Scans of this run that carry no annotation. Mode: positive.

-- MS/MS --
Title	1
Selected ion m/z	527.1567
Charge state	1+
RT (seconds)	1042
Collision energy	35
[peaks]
(347.228 311)
(365.196 1000)
(467.317 219)
(509.307 101)

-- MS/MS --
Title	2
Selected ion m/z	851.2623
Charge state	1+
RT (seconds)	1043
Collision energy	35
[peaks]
(242.763 23)
(347.110 71)
(365.320 35)
(509.240 167)
(527.351 209)
(671.407 361)
(689.415 1000)
(690.369 47)
(731.310 35)
(791.398 365)
(833.578 46)

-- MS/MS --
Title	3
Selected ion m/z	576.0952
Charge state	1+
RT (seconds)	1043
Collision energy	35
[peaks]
(374.815 265)
(396.299 153)
(471.883 153)
(485.530 1000)
(486.312 154)
(540.344 309)
(559.268 172)

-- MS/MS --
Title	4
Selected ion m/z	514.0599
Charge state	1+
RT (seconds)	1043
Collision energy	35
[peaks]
(215.891 25)
(231.049 27)
(275.934 41)
(312.055 35)
(352.030 100)
(378.261 65)
(393.809 50)
(396.035 1000)
(416.906 24)
(453.930 53)
(454.978 220)
(473.033 26)
(478.277 34)
(496.155 41)

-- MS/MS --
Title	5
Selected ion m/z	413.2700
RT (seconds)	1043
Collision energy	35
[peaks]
(170.941 50)
(223.217 46)
(283.247 74)
(288.816 36)
(295.196 42)
(301.169 1000)
(321.069 41)
(323.071 112)
(355.282 39)
(367.197 67)
(374.949 45)
(377.220 76)
(395.010 82)
(405.077 35)

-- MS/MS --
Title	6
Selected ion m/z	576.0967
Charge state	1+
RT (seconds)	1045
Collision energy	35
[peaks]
(276.137 205)
(278.134 200)
(349.306 127)
(381.118 156)
(396.171 392)
(405.299 119)
(437.202 94)
(456.164 84)
(461.497 90)
(486.107 374)
(492.379 105)
(538.169 166)
(546.239 110)
(558.010 1000)

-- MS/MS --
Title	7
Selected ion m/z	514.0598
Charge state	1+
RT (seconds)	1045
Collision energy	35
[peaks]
(216.235 29)
(276.196 41)
(305.789 68)
(316.053 35)
(334.286 84)
(336.188 35)
(352.121 72)
(379.906 30)
(396.112 1000)
(424.233 31)
(433.411 41)
(453.962 88)
(455.092 231)
(496.230 29)

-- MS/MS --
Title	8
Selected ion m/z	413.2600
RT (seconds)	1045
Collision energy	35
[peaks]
(188.879 74)
(266.257 24)
(293.177 86)
(295.100 30)
(301.268 1000)
(321.044 234)
(322.994 151)
(351.077 24)
(356.943 46)
(366.999 194)
(370.924 68)
(377.288 55)
(383.338 61)
(394.953 190)

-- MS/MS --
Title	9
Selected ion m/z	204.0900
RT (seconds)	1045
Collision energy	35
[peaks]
(84.869 68)
(113.939 492)
(125.907 364)
(137.962 163)
(144.006 365)
(145.081 98)
(150.052 118)
(155.969 164)
(158.043 39)
(163.058 45)
(167.918 1000)
(174.009 67)
(186.125 522)
(187.158 149)

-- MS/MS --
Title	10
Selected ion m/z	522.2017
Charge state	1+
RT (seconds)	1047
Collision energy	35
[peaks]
(259.097 53)
(265.194 35)
(288.757 28)
(324.955 545)
(342.925 99)
(402.252 38)
(461.143 40)
(482.822 28)
(486.549 1000)
(487.279 46)
(503.426 100)
(504.740 408)
(505.474 38)

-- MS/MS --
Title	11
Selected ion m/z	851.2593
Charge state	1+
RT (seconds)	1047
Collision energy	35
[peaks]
(347.338 58)
(509.186 250)
(527.241 387)
(613.353 28)
(671.437 407)
(689.290 1000)
(690.415 39)
(791.384 267)
(792.324 96)
(833.375 62)

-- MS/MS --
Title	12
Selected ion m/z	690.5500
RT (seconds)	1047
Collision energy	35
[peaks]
(307.758 103)
(347.114 289)
(348.215 239)
(365.330 293)
(366.279 213)
(509.406 61)
(510.307 234)
(511.265 64)
(517.924 47)
(527.283 557)
(528.282 1000)
(529.340 155)
(630.438 179)
(673.455 42)

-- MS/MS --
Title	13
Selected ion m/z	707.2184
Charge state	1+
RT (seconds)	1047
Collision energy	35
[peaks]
(365.191 1000)
(366.319 611)
(393.468 103)
(546.309 55)

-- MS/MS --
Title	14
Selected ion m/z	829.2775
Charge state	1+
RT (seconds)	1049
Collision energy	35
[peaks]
(454.830 547)
(482.992 725)
(487.090 187)
(527.045 130)
(549.160 144)
(591.320 210)
(618.910 200)
(682.638 381)
(702.773 1000)
(711.334 496)
(730.386 257)
(768.997 692)

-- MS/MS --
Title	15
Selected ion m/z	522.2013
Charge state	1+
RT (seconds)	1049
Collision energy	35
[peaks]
(163.037 47)
(289.095 57)
(321.190 54)
(324.396 138)
(325.100 347)
(343.034 120)
(375.333 29)
(390.921 22)
(438.371 49)
(485.918 42)
(486.713 1000)
(487.358 41)
(503.567 86)
(504.901 554)

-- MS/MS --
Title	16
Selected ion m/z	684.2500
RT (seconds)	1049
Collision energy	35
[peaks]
(271.217 760)
(359.112 552)
(486.293 329)
(548.253 1000)
(638.141 676)
(665.847 379)

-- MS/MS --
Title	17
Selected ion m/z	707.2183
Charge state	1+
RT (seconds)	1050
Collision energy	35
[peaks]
(285.140 573)
(332.849 127)
(365.194 1000)
(366.201 289)

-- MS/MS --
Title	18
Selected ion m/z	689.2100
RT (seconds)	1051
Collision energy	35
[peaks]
(347.219 225)
(365.291 218)
(509.301 271)
(527.269 1000)
(629.300 158)
(671.198 32)

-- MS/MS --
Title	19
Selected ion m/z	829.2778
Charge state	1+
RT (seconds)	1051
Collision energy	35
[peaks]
(486.822 398)
(587.238 69)
(591.385 434)
(672.723 424)
(689.331 1000)
(711.114 308)
(730.501 466)
(783.043 148)
(790.937 266)
(811.559 404)

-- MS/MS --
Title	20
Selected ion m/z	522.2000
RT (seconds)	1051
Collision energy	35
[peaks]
(180.088 409)
(342.764 204)
(362.381 103)
(480.468 1000)
(486.586 315)

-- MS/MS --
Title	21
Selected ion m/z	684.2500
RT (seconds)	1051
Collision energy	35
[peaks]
(284.072 120)
(289.221 109)
(404.227 149)
(445.078 162)
(461.875 146)
(506.276 1000)
(621.509 124)
(638.025 120)
(648.312 291)
(666.583 372)

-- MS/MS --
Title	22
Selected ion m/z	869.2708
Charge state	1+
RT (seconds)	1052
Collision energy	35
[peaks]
(242.170 560)
(527.740 1000)
(650.744 280)
(689.739 415)
(791.872 678)
(863.438 555)

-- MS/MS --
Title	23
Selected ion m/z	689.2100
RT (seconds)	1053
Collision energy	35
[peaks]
(203.110 20)
(347.221 253)
(365.223 250)
(509.242 353)
(510.263 26)
(527.244 1000)
(528.227 86)
(599.310 30)
(629.356 208)
(630.267 24)
(659.193 22)
(671.455 114)

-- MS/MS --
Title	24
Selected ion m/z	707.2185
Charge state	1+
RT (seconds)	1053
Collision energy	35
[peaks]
(365.201 1000)
(639.502 94)
(688.812 47)

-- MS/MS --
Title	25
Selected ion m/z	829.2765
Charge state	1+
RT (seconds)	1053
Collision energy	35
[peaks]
(575.553 968)
(793.310 1000)

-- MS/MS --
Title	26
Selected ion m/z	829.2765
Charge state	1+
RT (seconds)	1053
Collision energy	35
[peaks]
(452.135 227)
(488.699 891)
(528.290 308)
(620.879 286)
(670.387 502)
(755.926 283)
(758.072 458)
(785.055 1000)
(794.095 385)

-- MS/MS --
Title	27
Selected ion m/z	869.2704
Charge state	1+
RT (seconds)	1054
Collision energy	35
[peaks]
(292.206 411)
(299.895 477)
(365.475 1000)
(811.740 571)

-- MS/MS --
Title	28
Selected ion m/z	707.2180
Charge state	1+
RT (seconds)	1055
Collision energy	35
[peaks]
(289.301 26)
(296.194 39)
(365.197 1000)
(389.784 78)

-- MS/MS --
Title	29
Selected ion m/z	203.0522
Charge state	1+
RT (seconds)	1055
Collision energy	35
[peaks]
(89.060 34)
(112.888 128)
(115.937 42)
(121.136 23)
(139.107 181)
(142.913 206)
(158.149 197)
(167.029 117)
(172.963 99)
(185.142 1000)

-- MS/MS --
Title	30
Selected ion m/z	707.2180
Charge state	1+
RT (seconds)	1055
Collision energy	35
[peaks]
(365.182 892)
(366.196 1000)
(374.220 36)
(385.102 103)
(543.949 33)
(619.410 32)
(626.471 112)
(672.214 76)

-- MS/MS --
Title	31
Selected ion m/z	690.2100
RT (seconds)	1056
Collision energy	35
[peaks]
(347.119 408)
(348.197 164)
(365.239 228)
(366.174 328)
(467.044 88)
(468.393 33)
(509.165 712)
(510.011 204)
(527.299 1000)
(528.308 490)
(629.316 568)
(630.224 213)
(631.533 42)
(671.411 79)

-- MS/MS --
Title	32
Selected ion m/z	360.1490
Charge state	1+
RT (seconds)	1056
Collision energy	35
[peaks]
(180.787 23)
(288.921 22)
(324.375 101)
(325.014 1000)
(342.210 83)
(342.945 61)

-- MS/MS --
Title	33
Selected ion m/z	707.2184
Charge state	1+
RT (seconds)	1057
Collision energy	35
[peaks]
(365.168 1000)
(504.974 45)
(588.540 67)
(611.023 28)
(671.792 56)

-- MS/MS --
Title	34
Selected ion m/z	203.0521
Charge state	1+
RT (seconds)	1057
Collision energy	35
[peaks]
(112.927 328)
(128.980 66)
(142.995 122)
(143.948 32)
(157.009 62)
(161.154 72)
(162.201 56)
(173.017 121)
(173.896 74)
(175.047 129)
(182.103 88)
(184.944 1000)
(185.968 42)
(194.232 115)

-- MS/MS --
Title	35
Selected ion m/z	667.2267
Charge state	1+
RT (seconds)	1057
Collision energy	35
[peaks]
(207.038 58)
(325.097 204)
(429.509 222)
(486.836 294)
(527.284 1000)
(544.164 278)
(549.266 89)
(558.857 204)
(625.826 76)
(631.385 350)
(648.875 128)

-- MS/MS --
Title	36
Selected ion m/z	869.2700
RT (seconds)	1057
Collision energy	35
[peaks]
(326.190 126)
(527.590 195)
(609.487 144)
(646.991 330)
(689.583 1000)
(705.015 428)
(721.215 332)
(833.228 154)
(861.522 263)

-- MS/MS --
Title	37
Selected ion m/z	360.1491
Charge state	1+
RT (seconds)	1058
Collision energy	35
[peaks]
(162.905 35)
(288.922 32)
(324.904 1000)
(342.068 81)
(342.853 76)

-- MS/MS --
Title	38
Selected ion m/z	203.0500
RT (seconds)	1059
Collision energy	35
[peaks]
(88.011 35)
(112.989 159)
(128.996 59)
(143.123 461)
(155.044 83)
(159.075 41)
(172.943 47)
(174.015 55)
(175.041 204)
(185.094 1000)
(186.035 41)
(193.232 75)

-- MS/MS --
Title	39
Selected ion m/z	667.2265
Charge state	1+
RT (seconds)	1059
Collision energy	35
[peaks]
(175.901 399)
(325.092 165)
(487.107 1000)
(527.380 665)
(630.970 407)
(649.317 412)

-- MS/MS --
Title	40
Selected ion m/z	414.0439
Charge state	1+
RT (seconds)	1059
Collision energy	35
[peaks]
(171.048 49)
(294.033 173)
(301.191 650)
(302.203 113)
(305.829 21)
(324.140 1000)
(395.290 34)
(395.959 126)

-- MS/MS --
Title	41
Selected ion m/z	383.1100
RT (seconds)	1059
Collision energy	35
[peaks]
(190.920 46)
(202.986 1000)
(221.154 45)
(238.753 46)
(263.907 55)
(265.081 167)
(267.258 87)
(274.906 140)
(293.030 179)
(301.800 52)
(337.215 105)
(339.935 57)
(364.126 85)
(365.171 385)

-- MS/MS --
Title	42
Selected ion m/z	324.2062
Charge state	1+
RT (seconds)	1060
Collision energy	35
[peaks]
(212.090 22)
(268.207 1000)

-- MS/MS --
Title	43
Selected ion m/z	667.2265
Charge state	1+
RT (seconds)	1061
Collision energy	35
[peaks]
(226.199 149)
(311.224 62)
(363.396 81)
(365.061 307)
(487.031 99)
(527.538 176)
(559.032 93)
(576.472 126)
(592.852 68)
(594.892 81)
(607.096 168)
(613.271 78)
(630.964 345)
(649.135 1000)

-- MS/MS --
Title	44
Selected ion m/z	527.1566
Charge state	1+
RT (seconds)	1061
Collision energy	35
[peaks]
(347.223 734)
(348.148 341)
(349.367 24)
(365.262 899)
(366.151 1000)
(407.494 21)
(437.277 67)
(439.358 59)
(467.255 432)
(468.318 270)
(469.335 99)
(510.329 47)

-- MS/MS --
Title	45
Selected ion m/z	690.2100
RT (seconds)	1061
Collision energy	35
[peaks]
(347.286 177)
(348.221 52)
(365.168 233)
(366.011 59)
(467.308 40)
(509.208 371)
(510.150 205)
(527.274 1000)
(528.370 437)
(529.167 81)
(569.303 69)
(629.408 189)
(630.403 166)
(671.243 49)

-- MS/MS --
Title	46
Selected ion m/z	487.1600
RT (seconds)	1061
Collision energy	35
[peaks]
(163.082 264)
(226.967 50)
(271.052 100)
(324.928 1000)
(334.961 102)
(337.275 91)
(352.944 85)
(362.875 105)
(398.431 67)
(433.076 63)
(437.330 90)
(440.704 62)
(457.070 66)
(469.236 414)

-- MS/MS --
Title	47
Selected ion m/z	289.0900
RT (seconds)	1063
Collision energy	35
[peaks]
(189.128 1000)
(205.042 28)
(210.988 55)
(215.073 172)
(225.186 49)
(229.080 44)
(247.897 24)
(258.799 26)
(271.053 558)
(280.096 469)

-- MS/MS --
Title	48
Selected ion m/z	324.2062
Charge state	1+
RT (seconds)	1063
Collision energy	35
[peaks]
(212.115 21)
(268.138 1000)

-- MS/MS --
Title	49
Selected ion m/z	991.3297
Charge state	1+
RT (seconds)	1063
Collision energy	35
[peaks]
(365.451 431)
(444.488 195)
(527.181 238)
(560.526 328)
(753.675 1000)
(957.307 785)

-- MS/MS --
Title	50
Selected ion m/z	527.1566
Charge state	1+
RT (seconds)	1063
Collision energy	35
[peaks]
(347.172 427)
(348.211 67)
(365.163 1000)
(366.168 291)
(437.309 24)
(467.237 212)
(468.365 45)
(509.276 117)
(510.267 40)

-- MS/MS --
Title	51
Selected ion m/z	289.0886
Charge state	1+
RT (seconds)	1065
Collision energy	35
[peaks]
(144.923 28)
(171.057 91)
(181.090 40)
(188.984 1000)
(252.997 36)
(271.074 885)
(280.076 351)

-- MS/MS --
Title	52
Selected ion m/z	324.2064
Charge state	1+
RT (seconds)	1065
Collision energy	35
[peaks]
(212.076 33)
(268.133 1000)

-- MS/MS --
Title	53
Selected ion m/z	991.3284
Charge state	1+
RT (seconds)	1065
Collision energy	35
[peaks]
(284.188 350)
(709.214 397)
(753.091 318)
(795.438 277)
(835.219 726)
(918.247 1000)
(930.641 630)

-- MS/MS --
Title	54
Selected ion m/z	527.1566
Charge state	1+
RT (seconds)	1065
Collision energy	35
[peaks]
(184.956 24)
(347.129 455)
(348.166 96)
(365.177 1000)
(366.202 189)
(437.198 38)
(467.249 216)
(468.394 35)
(509.364 83)
(510.348 36)

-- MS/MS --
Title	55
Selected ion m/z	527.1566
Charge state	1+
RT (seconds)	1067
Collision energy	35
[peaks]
(347.219 337)
(348.139 22)
(365.220 1000)
(366.316 26)
(467.330 208)
(509.193 125)

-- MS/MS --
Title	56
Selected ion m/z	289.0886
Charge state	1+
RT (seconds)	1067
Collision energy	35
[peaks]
(127.128 22)
(171.085 42)
(189.077 1000)
(199.050 46)
(208.003 53)
(228.988 36)
(252.906 23)
(271.147 775)
(279.953 500)

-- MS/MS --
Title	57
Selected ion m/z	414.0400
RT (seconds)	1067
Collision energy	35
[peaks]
(171.013 73)
(189.073 77)
(294.013 268)
(301.121 780)
(302.309 188)
(306.158 21)
(324.058 1000)
(348.173 21)
(352.317 23)
(353.664 33)
(366.041 24)
(372.113 23)
(377.260 27)
(396.116 259)

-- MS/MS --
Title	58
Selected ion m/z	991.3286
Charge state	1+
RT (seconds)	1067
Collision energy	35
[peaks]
(873.181 1000)

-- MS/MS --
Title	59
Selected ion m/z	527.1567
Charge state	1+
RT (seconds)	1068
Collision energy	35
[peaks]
(347.141 374)
(365.266 1000)
(467.281 206)
(468.264 26)
(509.315 63)

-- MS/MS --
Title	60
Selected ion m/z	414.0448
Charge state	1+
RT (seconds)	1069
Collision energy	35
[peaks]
(171.066 24)
(189.048 38)
(294.025 140)
(301.239 440)
(302.308 46)
(306.293 23)
(323.982 1000)
(378.177 57)
(395.799 97)
(396.424 34)

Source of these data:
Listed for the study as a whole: food metagenome, blank sample
Acquired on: LTQ-FT (Thermo Fisher Scientific)
Run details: food: Bread; organism: food metagenome
Data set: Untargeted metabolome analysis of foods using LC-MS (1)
